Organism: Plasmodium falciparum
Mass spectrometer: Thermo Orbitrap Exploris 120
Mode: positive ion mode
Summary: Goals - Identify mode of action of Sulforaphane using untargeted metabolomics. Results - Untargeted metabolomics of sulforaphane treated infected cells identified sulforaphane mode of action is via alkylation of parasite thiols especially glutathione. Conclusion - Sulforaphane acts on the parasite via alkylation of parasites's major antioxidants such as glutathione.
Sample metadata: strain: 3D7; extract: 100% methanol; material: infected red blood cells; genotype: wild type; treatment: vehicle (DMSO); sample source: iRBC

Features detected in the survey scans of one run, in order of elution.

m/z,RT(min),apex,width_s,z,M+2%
854.576,2.39,6.6e5,8,1,-
686.573,2.41,1.9e6,13,-,-
760.513,2.41,1.7e6,16,1,-
590.382,2.41,1.3e6,10,-,-
880.592,2.41,8.8e5,11,-,-
682.541,2.41,8.3e5,6,-,-
657.529,2.41,8.2e5,8,-,-
638.573,2.42,2.1e6,16,1,-
391.284,2.42,2.0e6,16,-,-
684.557,2.42,1.4e6,16,1,-
687.576,2.42,1.4e6,11,-,-
429.373,2.42,1.4e6,10,-,-
804.554,2.42,1.3e6,13,-,-
610.541,2.42,1.3e6,9,1,-
662.573,2.42,1.1e6,10,1,-
562.351,2.42,9.3e5,9,-,-
830.572,2.42,7.8e5,6,-,-
637.305,2.42,7.0e5,9,-,-
824.581,2.42,6.8e5,7,-,-
652.552,2.42,6.3e5,6,-,-
663.454,2.44,2.0e6,13,1,-
680.482,2.44,1.9e6,14,1,-
800.580,2.44,1.2e6,8,-,-
513.319,2.44,8.0e5,6,-,-
86.840,2.44,7.0e5,7,-,-
754.539,2.45,2.6e6,24,1,-
833.589,2.45,2.2e6,18,-,-
87.064,2.45,2.0e6,32,-,-
86.729,2.45,1.7e6,15,-,-
728.523,2.45,1.5e6,16,1,-
778.539,2.45,1.1e6,10,-,-
776.580,2.45,1.0e6,6,-,-
89.620,2.45,1.0e6,10,-,-
802.596,2.45,9.6e5,8,-,-
826.596,2.45,8.1e5,7,-,-
447.384,2.45,8.1e5,6,-,-
820.585,2.45,7.6e5,6,-,-
772.549,2.45,6.2e5,6,-,-
798.565,2.47,1.1e6,7,-,-
775.569,2.47,8.9e5,6,-,-
795.573,2.48,1.9e6,40,-,-
729.680,2.48,9.1e5,5,-,-
713.949,2.50,1.1e6,5,-,-
707.046,2.50,1.1e6,7,-,-
764.523,2.51,2.6e6,58,1,-
84.062,2.51,1.7e6,30,-,-
692.524,2.51,1.2e6,11,-,-
752.524,2.51,1.1e6,11,-,-
785.743,2.51,1.1e6,5,-,-
744.467,2.53,2.5e6,26,-,-
81.396,2.53,2.2e6,74,-,-
646.297,2.53,2.1e6,12,-,-
829.643,2.53,2.0e6,10,-,-
646.855,2.53,1.7e6,5,-,-
774.566,2.53,1.7e6,13,-,-
87.288,2.53,1.7e6,81,-,-
719.453,2.53,1.6e6,22,-,-
89.955,2.53,1.5e6,18,-,-
725.081,2.53,1.4e6,9,-,-
647.910,2.53,1.2e6,5,-,-
758.351,2.53,1.1e6,7,-,-
724.528,2.53,1.1e6,8,-,-
743.577,2.53,1.1e6,9,-,-
622.284,2.53,1.0e6,8,-,-
632.307,2.54,2.5e6,20,-,-
704.524,2.54,1.8e6,76,-,-
684.731,2.54,1.8e6,13,-,-
646.743,2.54,1.7e6,15,-,-
648.136,2.54,1.1e6,6,-,-
685.989,2.56,2.3e6,26,-,-
660.973,2.56,2.3e6,25,-,-
719.674,2.56,2.1e6,10,-,-
749.360,2.56,1.9e6,18,-,-
710.448,2.56,1.4e6,16,-,-
818.887,2.56,1.1e6,13,-,-
778.710,2.56,1.0e6,7,-,-
651.301,2.57,2.4e6,26,-,-
768.589,2.57,2.4e6,10,-,-
690.880,2.57,2.1e6,11,-,-
636.904,2.57,2.1e6,13,-,-
822.601,2.57,1.7e6,57,-,-
652.140,2.57,1.1e6,6,-,-
641.517,2.59,2.5e6,11,3,-
651.190,2.59,2.4e6,29,-,-
774.736,2.59,2.2e6,26,-,-
636.848,2.59,2.1e6,23,-,-
739.687,2.59,2.0e6,11,-,-
796.748,2.59,1.6e6,10,-,-
622.061,2.59,9.8e5,9,-,-
778.597,2.59,9.7e5,4,-,-
641.740,2.60,2.7e6,12,-,-
640.223,2.60,2.7e6,21,-,-
652.230,2.60,2.4e6,16,-,-
624.305,2.60,2.4e6,19,-,-
656.081,2.60,2.2e6,25,-,-
614.490,2.60,2.1e6,21,-,-
802.001,2.60,1.8e6,17,-,-
621.950,2.60,1.6e6,10,-,-
681.055,2.60,1.5e6,8,-,-
719.703,2.60,1.5e6,5,-,-
